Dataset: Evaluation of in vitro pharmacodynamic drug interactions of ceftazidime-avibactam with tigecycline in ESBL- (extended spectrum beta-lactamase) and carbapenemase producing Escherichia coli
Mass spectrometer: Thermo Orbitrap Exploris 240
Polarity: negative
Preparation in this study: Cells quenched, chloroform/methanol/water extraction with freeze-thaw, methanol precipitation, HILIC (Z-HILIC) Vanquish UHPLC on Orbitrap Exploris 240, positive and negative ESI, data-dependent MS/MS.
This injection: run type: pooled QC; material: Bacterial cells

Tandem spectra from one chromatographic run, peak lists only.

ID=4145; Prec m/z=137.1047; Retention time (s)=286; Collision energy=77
137.1047[1.00]; 59.0139[0.02]; 92.9774[0.01]; 90.0956[0.01]; 49.0058[0.01]

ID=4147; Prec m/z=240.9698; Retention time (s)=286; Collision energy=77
59.0139[1.00]; 166.0641[0.04]

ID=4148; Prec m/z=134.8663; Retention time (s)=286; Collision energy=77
134.8656[1.00]; 134.8933[0.02]; 134.9078[0.01]; 134.8303[0.01]

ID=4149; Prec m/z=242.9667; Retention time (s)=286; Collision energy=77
59.0139[1.00]; 94.9622[0.06]; 51.7413[0.06]; 153.9946[0.05]

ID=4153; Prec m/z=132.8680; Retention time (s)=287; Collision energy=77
132.8681[1.00]; 66.0101[0.01]

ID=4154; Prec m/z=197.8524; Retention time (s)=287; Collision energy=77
61.9885[1.00]

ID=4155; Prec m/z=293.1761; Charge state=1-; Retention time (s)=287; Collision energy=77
221.1551[1.00]; 220.1471[0.62]; 236.1053[0.57]; 192.1157[0.09]; 71.0142[0.06]; 293.1782[0.05]
152.0323[0.04]

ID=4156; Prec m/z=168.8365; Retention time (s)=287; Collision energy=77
168.8365[1.00]; 152.0628[0.87]; 72.0093[0.52]; 57.9395[0.24]; 46.0288[0.22]

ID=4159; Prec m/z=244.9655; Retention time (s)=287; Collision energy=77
59.0139[1.00]; 123.2944[0.07]

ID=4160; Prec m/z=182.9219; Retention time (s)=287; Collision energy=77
83.0251[1.00]; 182.9214[0.26]; 59.0140[0.18]; 94.9750[0.10]

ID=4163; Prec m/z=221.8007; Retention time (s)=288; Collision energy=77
123.9022[1.00]; 221.8015[0.12]

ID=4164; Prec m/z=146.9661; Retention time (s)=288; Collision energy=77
61.9885[1.00]; 71.0504[0.03]; 45.9936[0.03]

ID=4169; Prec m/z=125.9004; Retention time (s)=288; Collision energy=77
125.9001[1.00]; 54.9828[0.03]; 64.6725[0.02]

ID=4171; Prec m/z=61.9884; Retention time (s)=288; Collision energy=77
61.9885[1.00]; 45.9935[0.07]

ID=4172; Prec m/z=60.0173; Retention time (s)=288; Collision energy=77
60.0173[1.00]

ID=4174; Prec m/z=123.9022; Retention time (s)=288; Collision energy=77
123.9023[1.00]; 41.0146[0.03]; 82.0410[0.02]; 95.9367[0.01]; 59.0652[0.01]

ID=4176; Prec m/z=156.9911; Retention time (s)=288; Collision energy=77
59.0140[1.00]; 112.9227[0.29]

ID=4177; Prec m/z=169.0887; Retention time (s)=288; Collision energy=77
152.0625[1.00]; 169.0891[0.62]; 72.0093[0.42]; 41.9246[0.13]

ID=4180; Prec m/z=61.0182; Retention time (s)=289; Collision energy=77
61.0182[1.00]

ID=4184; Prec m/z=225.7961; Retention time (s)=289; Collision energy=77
125.9000[1.00]; 123.9026[0.27]; 127.8976[0.22]; 225.7964[0.21]

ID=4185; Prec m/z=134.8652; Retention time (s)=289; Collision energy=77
134.8656[1.00]; 69.8801[0.01]

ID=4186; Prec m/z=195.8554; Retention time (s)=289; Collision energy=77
61.9885[1.00]; 44.1100[0.05]; 109.3626[0.05]; 54.1571[0.05]

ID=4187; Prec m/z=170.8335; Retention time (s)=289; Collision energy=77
154.0690[1.00]; 170.8331[0.73]; 73.0126[0.21]; 153.0663[0.20]

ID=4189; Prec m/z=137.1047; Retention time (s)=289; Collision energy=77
137.1048[1.00]; 59.0139[0.01]; 92.9769[0.01]; 46.0016[0.01]

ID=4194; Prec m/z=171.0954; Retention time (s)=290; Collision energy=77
154.0689[1.00]; 171.0961[0.42]; 73.0126[0.28]; 41.0518[0.12]; 89.0955[0.12]

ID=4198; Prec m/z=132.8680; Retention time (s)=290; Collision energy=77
132.8681[1.00]; 66.0099[0.02]; 109.0339[0.01]

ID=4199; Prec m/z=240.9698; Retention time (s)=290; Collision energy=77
59.0139[1.00]; 77.3656[0.03]; 138.7074[0.03]; 179.3327[0.03]; 53.2897[0.03]

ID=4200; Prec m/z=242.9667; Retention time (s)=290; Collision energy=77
59.0139[1.00]; 115.6962[0.04]; 55.2930[0.04]; 57.1773[0.04]

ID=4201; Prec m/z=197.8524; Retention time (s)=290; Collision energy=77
61.9884[1.00]; 49.7062[0.05]; 115.4447[0.05]; 53.4881[0.04]; 146.5831[0.04]; 117.8610[0.04]
47.1559[0.04]; 87.9097[0.04]

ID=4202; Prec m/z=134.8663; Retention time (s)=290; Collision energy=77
134.8656[1.00]; 134.8944[0.03]

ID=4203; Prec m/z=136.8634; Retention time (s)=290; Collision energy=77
136.8630[1.00]; 59.0138[0.04]; 92.9767[0.03]; 93.0347[0.02]; 114.9595[0.02]

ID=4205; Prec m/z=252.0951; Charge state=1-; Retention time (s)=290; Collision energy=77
170.0921[1.00]; 153.0653[0.68]; 72.0092[0.21]; 58.0824[0.14]; 102.1120[0.14]; 233.9325[0.13]
57.9235[0.12]

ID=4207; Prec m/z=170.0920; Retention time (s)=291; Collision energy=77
153.0655[1.00]; 170.0921[0.66]; 72.0092[0.38]; 109.0759[0.07]; 97.0757[0.07]

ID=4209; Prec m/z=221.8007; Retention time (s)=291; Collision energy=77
123.9023[1.00]; 221.8002[0.16]; 78.9862[0.04]

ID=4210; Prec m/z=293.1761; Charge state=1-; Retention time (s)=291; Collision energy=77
221.1548[1.00]; 236.1055[0.62]; 220.1470[0.59]; 71.0140[0.07]; 192.1158[0.07]; 50.8988[0.06]
162.1868[0.05]; 239.7835[0.05]

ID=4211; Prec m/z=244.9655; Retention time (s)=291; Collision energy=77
59.0140[1.00]; 91.7753[0.06]; 83.8051[0.06]; 118.5118[0.06]

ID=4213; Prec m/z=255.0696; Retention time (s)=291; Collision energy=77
61.9885[1.00]; 100.7796[0.05]; 120.1992[0.05]; 51.4617[0.05]; 214.3380[0.05]; 198.5663[0.05]
53.4923[0.04]; 55.0909[0.04]

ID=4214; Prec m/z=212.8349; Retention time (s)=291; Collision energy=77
114.9365[1.00]; 123.9026[0.41]; 124.8480[0.09]; 212.8361[0.08]

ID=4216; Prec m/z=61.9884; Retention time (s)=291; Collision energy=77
61.9885[1.00]; 45.9935[0.06]

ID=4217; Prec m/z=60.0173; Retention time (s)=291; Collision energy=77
60.0173[1.00]

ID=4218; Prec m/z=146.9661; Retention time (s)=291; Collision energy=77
61.9885[1.00]; 45.9935[0.04]

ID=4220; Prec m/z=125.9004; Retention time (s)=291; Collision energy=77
125.9001[1.00]; 44.3873[0.02]; 70.6926[0.01]; 57.9432[0.01]

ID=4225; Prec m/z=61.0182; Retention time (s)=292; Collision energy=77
61.0181[1.00]

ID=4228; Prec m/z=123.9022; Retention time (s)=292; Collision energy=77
123.9023[1.00]; 41.0146[0.03]; 82.0411[0.03]

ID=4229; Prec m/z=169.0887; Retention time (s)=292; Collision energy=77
152.0623[1.00]; 169.0882[0.59]; 72.0092[0.56]; 108.0728[0.15]; 96.0722[0.07]

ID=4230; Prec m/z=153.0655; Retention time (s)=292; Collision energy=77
109.0758[1.00]; 153.0654[0.65]; 121.3046[0.26]

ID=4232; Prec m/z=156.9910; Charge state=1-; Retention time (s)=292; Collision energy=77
59.0139[1.00]; 112.9227[0.24]

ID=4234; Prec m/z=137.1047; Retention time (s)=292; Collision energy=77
137.1048[1.00]; 92.9775[0.01]; 90.0953[0.01]; 59.0139[0.01]

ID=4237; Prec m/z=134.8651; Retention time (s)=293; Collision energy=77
134.8656[1.00]; 134.8938[0.02]; 134.8384[0.01]

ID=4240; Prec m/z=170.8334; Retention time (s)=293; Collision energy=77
154.0687[1.00]; 73.0127[0.36]; 170.8334[0.26]; 153.0652[0.21]; 72.0092[0.15]; 91.0920[0.10]
75.9936[0.09]; 122.8441[0.09]; 97.0756[0.08]

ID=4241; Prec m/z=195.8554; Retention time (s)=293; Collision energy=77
61.9884[1.00]; 195.8523[0.08]; 87.2162[0.07]; 95.5500[0.07]; 87.0239[0.07]

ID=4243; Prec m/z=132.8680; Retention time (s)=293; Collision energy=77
132.8681[1.00]; 66.0097[0.01]

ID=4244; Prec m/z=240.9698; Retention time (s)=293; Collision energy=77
59.0139[1.00]

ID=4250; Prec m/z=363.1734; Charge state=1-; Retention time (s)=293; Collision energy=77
170.0919[1.00]; 153.0658[0.47]; 72.0092[0.13]; 53.3195[0.06]; 50.3552[0.05]; 89.3174[0.05]
68.8231[0.05]; 116.1681[0.05]; 207.3969[0.05]; 243.5254[0.05]; 95.1530[0.04]

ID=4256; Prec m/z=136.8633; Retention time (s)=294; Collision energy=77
136.8631[1.00]; 59.0138[0.03]; 89.1016[0.02]; 90.0959[0.02]

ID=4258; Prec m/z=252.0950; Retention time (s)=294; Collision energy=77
170.0920[1.00]; 153.0653[0.56]; 72.0093[0.25]; 159.1564[0.09]; 239.7278[0.09]; 70.9469[0.08]
107.9570[0.08]; 92.1193[0.07]; 237.9126[0.07]

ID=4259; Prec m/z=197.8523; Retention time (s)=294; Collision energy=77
61.9884[1.00]; 82.1260[0.05]; 88.6226[0.05]; 103.2340[0.04]; 58.0265[0.04]; 47.3179[0.04]
45.5276[0.04]; 50.8196[0.04]

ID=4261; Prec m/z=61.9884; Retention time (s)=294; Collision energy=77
61.9885[1.00]; 45.9935[0.06]

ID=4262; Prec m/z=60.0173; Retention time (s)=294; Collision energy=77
60.0173[1.00]

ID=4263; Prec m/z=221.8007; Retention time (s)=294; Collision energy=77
123.9023[1.00]; 221.8010[0.14]; 78.9860[0.05]
